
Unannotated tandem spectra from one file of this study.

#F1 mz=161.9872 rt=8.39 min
127.0183, 44;
161.9871, 100
